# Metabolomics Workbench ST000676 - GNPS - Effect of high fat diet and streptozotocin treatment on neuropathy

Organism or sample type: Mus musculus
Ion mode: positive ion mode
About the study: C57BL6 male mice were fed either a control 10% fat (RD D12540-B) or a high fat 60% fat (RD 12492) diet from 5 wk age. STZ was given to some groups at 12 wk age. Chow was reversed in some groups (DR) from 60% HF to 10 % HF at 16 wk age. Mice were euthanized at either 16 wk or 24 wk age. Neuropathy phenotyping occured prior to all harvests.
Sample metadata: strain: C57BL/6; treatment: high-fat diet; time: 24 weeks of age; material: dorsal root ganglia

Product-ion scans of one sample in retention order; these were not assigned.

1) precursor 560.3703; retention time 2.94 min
m/z  Int.
59.0609  2
104.1050  4
127.0771  2
149.0244  4
256.2961  9
256.3138  6
279.1626  4
282.2825  16
282.3153  72
306.1134  4
419.3690  3
477.0171  5
501.2670  2
501.2919  10
501.3181  10
525.3933  2
560.3745  100

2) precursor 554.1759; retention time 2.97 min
m/z  Int.
207.0347  10
223.0629  20
266.9995  15
281.0489  20
297.0782  6
355.0694  60
371.1005  100
445.1208  3
519.1410  4
537.1561  4
537.4260  8
554.1781  30

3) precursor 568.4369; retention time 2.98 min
m/z  Int.
256.2971  100
257.3072  3
438.3187  4
510.3360  3
568.4346  19

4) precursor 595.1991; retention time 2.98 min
m/z  Int.
59.0614  17
256.2958  16
256.3154  6
256.9689  5
317.1161  27
317.1396  1
317.1673  4
510.2993  12
533.1702  7
535.1862  7
535.3250  5
595.2045  100

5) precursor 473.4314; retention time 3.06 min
m/z  Int.
59.0621  6
88.1120  73
257.3057  2
361.1971  2
413.2669  7
415.2717  3
473.4276  100

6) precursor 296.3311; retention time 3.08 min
m/z  Int.
121.0276  3
149.0224  100
205.0840  17
279.1580  22
296.3301  34

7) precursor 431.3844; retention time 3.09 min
m/z  Int.
59.0610  5
59.0671  13
88.1088  2
88.1174  3
131.0827  8
135.0783  11
173.1367  15
244.1912  19
312.2921  10
413.2290  15
414.3329  11
431.3794  100

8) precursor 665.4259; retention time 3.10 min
m/z  Int.
247.2069  8
256.2970  4
257.3011  5
291.2297  4
387.3096  3
550.4821  10
593.8441  17
609.4011  6
656.9195  100
657.4226  14

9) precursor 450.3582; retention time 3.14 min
m/z  Int.
59.0625  19
88.1135  14
104.9922  5
149.0244  3
283.2699  3
316.2392  5
367.2801  9
368.2849  84
387.1737  3
390.2650  24
392.2800  5
415.3104  4
432.3393  3
432.3698  3
433.1922  4
433.3287  3
450.3549  100

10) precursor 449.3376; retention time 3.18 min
m/z  Int.
59.0626  19
104.9916  8
315.2253  11
367.2802  100
389.2537  23
389.2756  6
449.3375  58

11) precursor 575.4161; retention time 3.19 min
m/z  Int.
149.0212  52
150.0247  20
205.0827  26
205.0979  4
206.0898  24
279.1591  77
280.1621  100
297.1896  20
575.4146  30

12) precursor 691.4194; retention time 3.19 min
m/z  Int.
301.1423  36
346.2161  6
347.2222  8
413.2650  100
576.5317  8
630.4617  3
631.4428  3
631.4678  5
631.5094  5
674.4176  3
691.4268  69

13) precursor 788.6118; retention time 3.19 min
m/z  Int.
184.0745  7
309.2075  36
310.2132  22
383.2456  13
384.2495  3
401.2609  7
402.2546  8
443.2675  83
444.2739  100
504.2015  3
603.5356  72
603.5732  5
636.5005  16
653.4946  4
654.5058  13
654.5294  4
668.5049  10
728.5452  75
753.4315  3
771.5974  11

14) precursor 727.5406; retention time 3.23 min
m/z  Int.
309.2092  13
323.2275  4
383.2461  6
443.2671  17
607.4929  3
667.5167  100
727.5390  17

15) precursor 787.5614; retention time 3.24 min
m/z  Int.
309.2088  19
383.2490  7
401.2613  3
443.2663  85
635.4854  5
653.5025  8
667.5289  3
727.5418  30
787.5562  100

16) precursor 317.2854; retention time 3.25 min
m/z  Int.
107.0487  21
135.0789  24
149.0965  4
163.1102  100
317.2835  18

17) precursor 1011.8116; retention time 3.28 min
m/z  Int.
309.2210  3
401.2465  3
653.5152  4
667.5162  69
727.4539  3
727.5189  2
727.5496  8
951.7529  2
1011.8066  100

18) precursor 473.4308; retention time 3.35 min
m/z  Int.
59.0625  24
88.1133  53
102.1261  4
195.0690  3
270.3274  8
301.1324  9
301.1518  9
324.2303  4
338.1788  9
353.2495  7
361.1924  15
413.2105  4
413.2681  100
414.2843  5
415.2799  5
429.2627  4
437.2404  5
455.3186  10
455.3688  6
456.3542  4
473.4251  97

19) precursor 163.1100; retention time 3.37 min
m/z  Int.
77.0411  30
79.0576  10
105.0342  7
107.0490  100
120.0759  13
135.0800  46
145.0050  3
145.0695  7
147.0906  7

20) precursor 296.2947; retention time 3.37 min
m/z  Int.
121.0276  3
149.0230  100
205.0851  17
279.1595  24
296.2950  25

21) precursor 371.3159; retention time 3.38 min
m/z  Int.
55.0590  3
59.0636  32
71.0893  3
88.1123  33
97.1068  6
101.0616  18
111.0442  25
129.0538  82
147.0637  18
241.1688  5
241.1820  11
259.1927  36
270.3135  47
297.3220  6
312.9422  6
353.2472  5
353.3173  12
354.3336  18
354.3655  8
354.3848  6
371.3116  100

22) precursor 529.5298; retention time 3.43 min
m/z  Int.
256.2618  100
529.5311  61

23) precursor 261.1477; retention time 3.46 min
m/z  Int.
98.9775  100
99.9813  13
135.1162  20
139.9970  15
141.0054  33
158.9960  16
159.0373  32
160.0022  30
160.0322  16
163.1145  5
178.0577  6
180.1468  17
200.0190  12
201.0613  48
201.0803  12
226.1832  19

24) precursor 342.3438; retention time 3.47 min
m/z  Int.
59.0624  16
99.0077  7
117.0183  7
230.1487  4
282.3131  5
284.2930  23
301.1407  100
324.3248  6
324.3631  8
325.3111  3
342.3407  14

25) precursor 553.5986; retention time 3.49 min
m/z  Int.
270.3159  100
553.5927  14

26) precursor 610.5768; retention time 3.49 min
m/z  Int.
220.2105  3
270.3183  100
301.1395  15
327.0631  5
327.0930  4
610.5828  32

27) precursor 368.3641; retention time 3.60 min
m/z  Int.
59.0621  84
88.1129  12
89.1146  4
310.3095  13
323.3138  3
350.3442  3
351.2929  4
368.3667  100

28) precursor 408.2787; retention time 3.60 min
m/z  Int.
149.0227  100
167.0333  13
279.1579  11
348.2577  9
391.2847  55
408.2804  15

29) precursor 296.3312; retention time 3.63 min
m/z  Int.
149.0229  87
205.0852  14
279.1600  16
296.3315  100

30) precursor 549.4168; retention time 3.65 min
m/z  Int.
57.0729  1
89.0622  5
133.0860  7
177.1079  3
177.1221  1
204.9762  2
221.1420  6
270.3136  37
271.3197  32
273.1254  2
317.1082  8
397.2415  2
406.2453  3
414.7601  3
489.2481  29
489.2809  2
490.2879  2
540.9000  26
547.3289  2
549.4133  100

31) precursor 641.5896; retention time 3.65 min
m/z  Int.
270.3229  26
301.1497  5
332.2932  100
363.2528  3
363.2757  9
363.3240  17
605.4764  4

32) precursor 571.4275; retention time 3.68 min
m/z  Int.
71.0886  2
89.0609  4
133.0845  4
175.0933  2
177.1117  4
177.1199  1
199.1231  2
243.1473  2
265.1645  3
293.2010  4
301.1502  1
413.2628  16
428.2607  1
436.7592  3
513.2109  1
554.3918  5
562.9150  35
571.4251  100

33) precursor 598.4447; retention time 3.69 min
m/z  Int.
301.1394  100
598.4444  20

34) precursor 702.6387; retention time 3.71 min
m/z  Int.
312.3619  100
702.6332  30

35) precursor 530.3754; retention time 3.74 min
m/z  Int.
58.0675  1
59.0616  1
74.0977  10
140.1426  6
257.2726  1
317.1064  1
401.2140  2
410.2647  1
417.2992  2
452.2070  1
457.2865  2
473.9124  2
473.9277  3
474.4161  3
489.2661  2
494.1204  1
513.3611  2
521.8736  3
530.3743  100

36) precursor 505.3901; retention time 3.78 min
m/z  Int.
57.0711  2
71.0882  1
85.1039  2
87.0423  3
89.0626  7
115.0853  3
124.0879  2
133.0858  11
149.0227  2
155.0964  1
177.1067  5
177.1193  2
199.1366  2
221.1349  8
362.2218  6
385.3723  4
470.3542  2
488.2775  3
488.3586  3
496.8759  32
496.9077  3
503.7713  2
503.8125  3
505.3881  100

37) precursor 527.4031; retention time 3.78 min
m/z  Int.
71.0620  20
88.1101  15
89.0613  9
133.0911  8
191.1507  13
341.3583  13
518.8915  100
525.7184  17

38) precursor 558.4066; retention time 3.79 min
m/z  Int.
60.0833  1
101.1015  2
102.1275  22
291.1484  1
401.2258  9
457.2792  3
475.0323  1
523.3971  4
558.4037  100

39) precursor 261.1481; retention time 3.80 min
m/z  Int.
59.0614  28
98.9759  100
99.9778  27
158.9936  17
159.0353  46
159.9927  17
160.0334  52
178.0612  6
200.0572  26
201.0590  19
201.0761  26
220.0124  7
226.1464  27
261.1476  37

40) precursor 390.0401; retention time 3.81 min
m/z  Int.
88.1133  13
97.0623  3
101.0580  5
111.0386  9
112.0769  5
129.0589  6
149.0227  21
149.0751  6
167.0363  11
242.1884  10
285.1728  6
349.0554  28
349.2646  26
349.3009  22
349.3398  3
355.2387  9
355.2760  22
372.3111  10
372.3335  13
373.2806  5
373.3252  100

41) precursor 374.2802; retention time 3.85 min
m/z  Int.
85.0626  7
88.1095  17
107.0854  7
131.0559  12
213.1824  15
229.1941  5
310.3081  19
321.1711  19
325.2997  19
325.3124  13
326.3506  25
339.3021  13
357.2896  100
357.3322  27

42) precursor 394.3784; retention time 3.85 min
m/z  Int.
59.0623  100
71.0867  4
114.1355  4
116.1406  8
127.0881  3
149.0221  38
150.0259  40
151.0264  69
152.0258  7
152.0345  12
168.0312  5
169.0401  9
170.0396  5
195.1275  4
281.1698  10
282.1617  4
282.1751  4
282.2446  4
289.9690  5
303.1912  6
334.0190  5
335.1227  4
359.3061  5
376.3368  10
377.2519  24
377.2748  8
377.3348  11

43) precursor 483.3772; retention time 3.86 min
m/z  Int.
59.0655  17
88.1136  12
102.1270  8
133.0872  7
199.1315  12
340.2098  22
348.7175  5
402.3044  11
421.1118  8
430.3737  18
474.8600  100
474.8800  12

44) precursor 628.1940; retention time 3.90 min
m/z  Int.
207.0329  6
223.0630  23
241.0778  3
266.9983  17
281.0508  18
297.0804  7
341.0192  17
355.0703  89
371.1014  100
429.0895  15
445.1200  29
593.1569  8
611.1702  5
628.1921  78

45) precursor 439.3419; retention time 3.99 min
m/z  Int.
59.0630  2
88.1114  5
102.1248  2
102.1324  3
111.1152  2
133.0945  2
135.0799  3
243.2379  2
285.2859  2
300.2740  2
315.2947  8
317.2443  4
333.3207  3
335.3259  2
338.3363  6
351.3250  6
351.3380  2
352.3608  7
378.9542  5
379.1315  6
398.2984  13
404.3600  2
421.3476  2
421.3745  3
422.3108  2
422.3310  5
430.8390  2
439.3359  100

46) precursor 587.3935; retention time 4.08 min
m/z  Int.
59.0623  4
197.0951  1
284.3312  19
285.3264  4
285.3442  5
415.0694  1
527.1794  2
527.2653  2
585.5489  2
587.3856  100

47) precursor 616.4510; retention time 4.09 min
m/z  Int.
88.1113  12
284.3305  41
285.3326  5
338.3428  7
416.3399  5
441.2892  1
461.0236  1
556.1783  2
556.4196  2
556.8459  1
572.2910  3
581.4286  2
581.4624  3
616.4479  100

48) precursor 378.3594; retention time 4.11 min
m/z  Int.
59.0627  27
100.1143  23
125.0639  6
149.0220  6
254.2827  19
255.9724  11
279.0947  8
284.3306  89
295.1409  5
301.1679  5
342.3831  6
343.2214  4
360.3486  6
361.3304  9
378.3593  100

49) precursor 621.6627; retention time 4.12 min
m/z  Int.
284.3320  86
338.3425  100
621.6684  34

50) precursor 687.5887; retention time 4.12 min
m/z  Int.
149.0228  8
150.0288  4
279.1570  8
280.1628  4
284.3308  100
391.2855  14
392.2899  21
687.5920  53

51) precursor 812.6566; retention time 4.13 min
m/z  Int.
184.0708  3
284.3308  100
627.5142  3
627.5436  19
632.6360  6
752.3700  10
